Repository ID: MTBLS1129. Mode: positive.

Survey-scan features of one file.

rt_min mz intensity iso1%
1.87 165.048 3.8e3 -
1.87 346.034 1.6e4 -
1.87 630.083 1.5e4 20
1.87 653.112 1.4e4 -
1.87 355.040 1.3e4 23
1.87 327.060 1.3e4 28
1.87 542.067 1.2e4 17
1.87 136.062 1.1e4 -
1.87 668.028 6.6e3 -
1.87 388.010 4.7e3 27
1.87 278.071 4.6e3 -
1.87 338.048 4.6e3 -
1.87 446.565 4.3e3 30
1.87 268.107 3.9e3 -
1.88 413.202 7.0e3 -
1.88 334.521 4.5e3 -
1.88 427.590 4.0e3 -
1.88 556.007 4.0e3 -
1.88 354.030 1.3e4 28
1.88 574.128 5.3e3 -
1.88 335.055 5.1e3 -
1.88 153.040 3.9e3 -
1.89 669.106 1.7e4 21
1.89 479.580 9.6e3 11
1.89 738.370 7.6e3 -
1.89 279.092 6.7e3 -
1.89 310.176 5.2e3 20
1.89 498.554 5.2e3 45
1.90 716.390 9.0e3 34
1.90 254.161 4.6e3 -
1.90 263.071 1.5e4 13
1.90 188.068 9.9e3 -
1.90 210.051 4.2e3 -
1.90 352.000 4.2e3 -
1.91 120.336 3.7e4 -
1.91 149.060 2.8e4 10
1.91 102.046 2.2e4 -
1.91 91.054 1.9e4 8
1.91 119.073 1.8e4 -
1.91 267.029 1.6e4 10
1.91 572.136 1.5e4 -
1.91 333.991 1.3e4 -
1.91 131.049 1.3e4 -
1.91 204.034 1.2e4 -
1.91 234.059 1.0e4 21
1.91 302.001 1.0e4 -
1.91 77.039 9.3e3 -
1.91 453.065 8.2e3 22
1.91 534.191 7.4e3 28
1.91 391.092 7.1e3 -
1.91 120.870 6.4e3 -
1.91 388.084 5.6e3 54
1.91 467.078 4.8e3 29
1.91 233.552 4.8e3 -
1.91 272.021 4.7e3 -
1.91 592.121 4.5e3 -
1.91 93.070 9.9e3 -
1.91 245.061 7.1e3 -
1.91 391.097 6.5e3 -
1.91 117.057 5.8e3 -
1.92 550.119 3.2e4 17
1.92 447.594 9.8e3 -
1.92 570.334 8.9e3 28
1.92 588.065 7.8e3 -
1.92 466.566 7.0e3 20
1.92 285.670 5.3e3 32
1.92 580.603 5.1e3 56
1.92 592.316 4.6e3 -
1.92 599.579 4.0e3 -
1.92 439.596 2.2e4 -
1.92 627.356 2.0e4 27
1.92 458.571 1.2e4 20
1.92 649.338 1.1e4 28
1.92 294.537 1.1e4 -
1.92 592.611 4.9e3 -
1.92 450.584 3.9e3 -
1.93 306.050 2.8e4 20
1.93 112.050 2.3e4 -
1.93 314.047 1.3e4 25
1.93 476.038 1.0e4 -
1.93 447.056 1.0e4 -
1.93 279.096 7.6e3 21
1.93 287.076 7.6e3 -
1.93 611.095 6.6e3 -
1.93 438.087 5.9e3 -
1.93 486.286 5.0e3 53
1.93 855.157 4.8e3 -
1.93 314.684 4.1e3 -
1.93 333.156 3.9e3 32
1.93 462.101 2.1e4 16
1.93 315.055 8.0e3 -
1.93 329.201 6.3e3 31
1.93 479.290 6.1e3 53
1.93 428.083 6.0e3 29
1.94 336.069 3.5e4 10
1.94 367.151 3.0e4 15
1.94 617.203 2.2e4 22
1.94 298.115 1.4e4 -
1.94 357.248 1.3e4 27
1.94 440.089 1.2e4 30
1.94 459.064 7.0e3 34
1.94 438.602 5.0e3 86
1.94 179.129 4.8e3 -
1.94 367.147 2.8e4 -
1.94 244.165 1.3e4 -
1.94 472.281 1.0e4 42
1.94 483.276 7.3e3 53
1.94 581.096 4.4e3 45
1.94 468.071 3.9e3 41
1.96 375.697 1.0e4 35
1.96 750.385 7.0e3 38
1.96 383.679 6.7e3 50
1.96 458.729 6.3e3 -
1.96 728.403 5.6e3 31
1.96 480.708 4.8e3 53
1.96 401.214 3.9e3 -
1.96 364.705 2.7e4 11
1.96 240.102 2.0e4 15
1.96 386.688 1.8e4 33
1.97 250.093 1.2e4 -
1.97 342.165 1.1e4 21
1.97 263.596 7.3e3 28
1.97 262.083 5.0e3 -
1.97 239.966 4.5e3 -
1.97 451.603 4.2e3 -
1.97 412.248 4.1e3 41
1.97 488.235 3.5e4 20
1.97 574.128 2.3e4 18
1.97 306.542 8.1e3 27
1.97 612.078 4.0e3 -
1.98 305.086 1.7e4 12
1.98 310.129 8.9e3 -
1.98 236.070 6.0e3 -
1.98 328.696 9.4e3 -
1.98 419.211 4.6e3 51
1.98 285.134 4.1e3 40
1.99 509.221 2.6e4 48
1.99 408.222 1.9e4 44
1.99 487.237 1.6e4 48
1.99 350.704 1.3e4 36
1.99 498.229 1.0e4 57
1.99 127.049 6.6e3 -
1.99 506.211 5.8e3 46
1.99 327.052 5.6e3 -
1.99 520.210 5.3e3 55
1.99 427.193 5.2e3 48
1.99 328.139 4.8e3 -
1.99 358.705 4.7e3 -
1.99 534.215 4.6e3 54
1.99 523.225 4.6e3 50
1.99 465.703 4.4e3 47
2.00 370.205 6.0e3 54
2.01 294.142 6.4e3 -
2.01 600.346 4.4e3 -
2.01 546.805 2.1e4 54
2.01 565.778 5.5e3 75
2.01 377.857 4.4e3 -
2.01 601.770 4.3e3 54
2.02 273.955 2.3e4 -
2.02 198.940 1.2e4 -
2.02 88.023 8.1e3 -
2.02 231.908 8.0e3 -
2.02 350.833 7.0e3 -
2.02 100.112 5.8e3 -
2.03 239.966 6.4e3 -
2.04 315.677 1.2e4 38
2.04 329.673 6.0e3 -
2.04 236.073 5.2e3 -
2.04 427.224 2.2e4 43
2.04 407.687 2.0e4 36
2.04 426.661 7.8e3 -
2.05 165.046 4.0e3 -
2.05 324.682 3.9e3 -
2.06 472.240 8.4e3 -
2.06 411.197 4.0e3 -
2.07 279.092 6.7e3 -
2.07 276.181 6.2e3 -
2.07 358.695 5.7e3 -
2.07 295.128 1.2e4 15
2.07 257.975 1.1e4 -
2.07 118.122 5.8e3 -
2.08 272.933 5.8e3 -
2.08 395.905 5.5e3 70
2.08 468.742 3.9e3 47
2.08 539.796 3.8e3 51
2.08 360.201 1.6e4 56
2.08 255.945 1.5e4 -
2.08 274.965 4.3e3 -
2.09 417.712 7.3e3 39
2.09 427.140 1.1e4 22
2.09 441.202 4.9e3 49
2.11 233.077 8.8e3 -
2.11 320.855 4.6e3 59
2.11 220.117 1.5e4 -
2.11 481.244 1.2e4 44
2.11 195.121 1.1e4 -
2.12 242.097 3.9e3 -
2.12 185.022 1.2e4 -
2.12 257.979 1.0e4 -
2.12 70.013 5.8e3 -
2.13 377.691 4.9e3 36
2.13 367.955 4.7e3 -
2.13 367.704 6.6e3 -
2.13 489.935 4.8e3 83
2.14 252.071 1.1e4 -
2.14 334.113 7.1e3 -
2.14 301.695 5.2e3 -
2.14 653.313 4.1e3 32
2.15 327.159 1.3e4 34
2.15 406.200 1.6e4 42
2.15 407.213 1.2e4 34
2.15 540.242 6.5e3 43
2.15 425.174 5.3e3 60
2.15 283.785 4.0e3 -
2.16 347.850 3.5e4 54
2.16 521.270 3.1e4 50
2.16 247.128 1.5e4 -
2.16 344.685 1.3e4 31
2.16 360.497 1.0e4 48
2.16 450.261 7.6e3 43
2.16 201.123 4.7e3 -
2.17 416.284 4.0e3 -
2.17 239.969 6.9e3 -
2.17 218.151 4.9e3 -
2.18 272.933 6.1e3 -
2.18 506.461 5.0e3 -
2.18 506.260 4.0e3 -
2.18 390.202 5.8e3 60
2.19 408.883 1.9e4 64
2.19 612.820 6.7e3 61
2.19 466.269 4.3e3 -
2.20 207.109 8.7e3 -
2.20 355.671 4.8e3 -
2.20 201.043 6.0e3 -
2.20 384.557 4.9e3 70
2.21 516.763 1.3e4 -
2.21 543.278 9.1e3 31
2.22 482.758 1.9e4 52
2.22 334.160 1.9e4 20
2.22 593.328 1.4e4 29
2.22 254.135 1.2e4 -
2.22 446.260 9.7e3 22
2.22 316.143 8.5e3 38
2.22 173.080 7.7e3 -
2.22 195.064 7.3e3 -
2.23 417.244 3.8e4 17
2.23 373.198 9.2e3 33
2.23 517.263 1.2e4 20
2.23 384.184 1.1e4 35
2.23 729.413 8.8e3 30
2.23 413.200 6.7e3 -
2.23 630.345 4.1e3 29
2.24 485.359 8.5e3 27
2.24 391.189 7.5e3 42
2.24 302.195 3.6e4 14
2.24 606.317 7.0e3 63
2.26 457.909 4.2e3 72
2.26 236.073 4.2e3 -
2.26 139.018 1.3e4 -
2.27 298.097 2.6e4 14
2.27 229.155 1.1e4 -
2.28 239.966 7.4e3 -
2.28 476.758 5.1e3 -
2.28 231.907 4.3e3 -
2.28 428.259 4.2e3 -
2.28 648.301 5.3e3 28
2.28 462.227 4.6e3 32
2.29 202.014 6.3e3 -
2.29 475.749 5.8e3 53
2.29 648.291 5.4e3 28
2.29 659.330 4.2e3 -
2.29 500.923 8.9e3 72
2.30 239.149 1.0e4 -
2.30 257.979 1.0e4 -
2.30 136.061 7.9e3 -
2.30 464.271 4.7e3 28
2.31 544.057 4.5e3 34
2.31 543.807 4.1e3 -
2.31 477.255 3.9e3 75
2.31 142.976 1.4e4 -
2.31 375.186 9.3e3 -
2.31 641.836 7.3e3 67
2.31 428.227 5.6e3 76
2.31 320.081 4.0e3 -
2.32 346.857 4.9e3 59
2.32 236.073 3.9e3 -
2.32 537.788 5.7e3 58
2.33 346.222 1.0e4 -
2.33 348.176 8.1e3 20
2.33 276.181 7.6e3 -
2.33 229.155 2.1e4 -
2.33 243.184 1.8e4 -
2.34 289.049 2.6e4 -
2.34 188.318 2.6e4 -
2.34 159.092 2.5e4 -
2.34 143.072 2.3e4 -
2.34 132.081 2.1e4 11
2.34 117.057 2.1e4 -
2.34 115.055 1.8e4 -
2.34 227.078 1.7e4 11
2.34 130.064 1.3e4 13
2.34 142.065 1.2e4 -
2.34 306.040 1.0e4 -
2.34 243.044 9.4e3 -
2.34 447.134 8.4e3 -
2.34 145.084 8.1e3 -
2.34 284.071 8.0e3 -
2.34 302.082 6.6e3 -
2.34 160.076 5.8e3 -
2.34 341.014 4.0e3 -
2.34 460.921 4.0e3 85
2.34 290.056 3.9e3 -
2.34 622.327 1.3e4 40
2.34 622.075 9.4e3 94
2.34 373.002 9.3e3 16
2.34 435.237 7.6e3 39
2.34 498.064 6.3e3 -
2.34 497.864 4.9e3 -
2.34 498.264 4.1e3 -
2.35 416.249 1.1e4 45
2.35 366.184 8.4e3 58
2.36 590.313 1.2e4 -
2.36 590.061 7.4e3 85
2.36 567.092 6.1e3 -
2.36 548.774 5.3e3 79
2.36 472.450 4.5e3 -
2.36 567.292 3.9e3 -
2.37 708.360 1.0e4 45
2.37 566.892 8.2e3 -
2.37 708.108 7.8e3 121
2.37 566.690 6.0e3 -
2.37 401.251 4.1e3 -
2.37 639.834 3.9e3 90
2.37 734.300 3.4e4 25
2.37 543.316 5.6e3 31
2.38 386.629 2.4e4 34
2.38 410.226 6.7e3 -
2.38 512.279 5.5e3 42
2.38 475.748 4.1e3 -
2.38 577.261 2.2e4 24
2.38 441.331 7.4e3 22
2.38 475.253 6.4e3 -
2.38 475.500 6.2e3 -
2.38 633.330 5.0e3 104
2.38 335.855 4.0e3 -
2.38 221.169 4.0e3 -
2.39 682.254 5.3e3 -
2.39 400.971 3.3e4 36
2.39 401.222 2.6e4 -
2.39 682.040 1.3e4 110
2.39 546.940 9.8e3 83
2.39 800.929 8.1e3 85
2.39 490.272 7.1e3 75
2.39 410.457 4.5e3 -
2.39 401.723 4.4e3 -
2.39 410.709 4.2e3 -
2.40 690.276 4.0e3 -
2.40 692.043 1.4e4 111
2.40 437.262 1.3e4 45
2.40 573.307 7.1e3 61
2.41 590.306 6.3e3 -
2.41 448.748 8.3e3 -
2.41 521.286 6.4e3 57
2.41 488.729 4.2e3 62
2.41 276.181 3.9e3 -
2.42 261.143 1.2e4 -
2.42 449.244 4.4e3 -
2.42 442.557 2.5e4 73
2.42 281.055 5.7e3 -
2.42 663.337 5.1e3 65
2.42 329.692 4.5e3 46
2.43 339.163 7.5e3 -
2.43 547.620 6.9e3 -
2.43 676.335 6.7e3 47
2.43 362.190 6.4e3 -
2.43 457.222 5.8e3 55
2.43 676.085 4.5e3 112
2.43 378.630 4.1e3 -
2.43 439.721 4.3e3 54
2.43 718.302 4.2e3 -
2.43 464.569 4.1e3 65
2.43 487.510 3.9e3 -
2.44 305.158 2.7e4 13
2.44 505.277 2.0e4 73
2.44 283.175 1.2e4 -
2.44 475.916 8.8e3 -
2.44 534.064 7.9e3 -
2.44 288.169 6.4e3 -
2.44 666.827 5.7e3 118
2.44 585.961 5.6e3 99
2.44 549.754 4.9e3 59
2.44 558.289 4.6e3 -
2.44 375.223 4.5e3 27
2.44 379.211 4.4e3 43
2.44 271.158 4.1e3 62
2.44 686.317 1.9e4 -
2.44 533.866 1.0e4 -
2.44 667.078 9.3e3 -
2.44 362.635 9.1e3 36
2.44 533.663 7.0e3 -
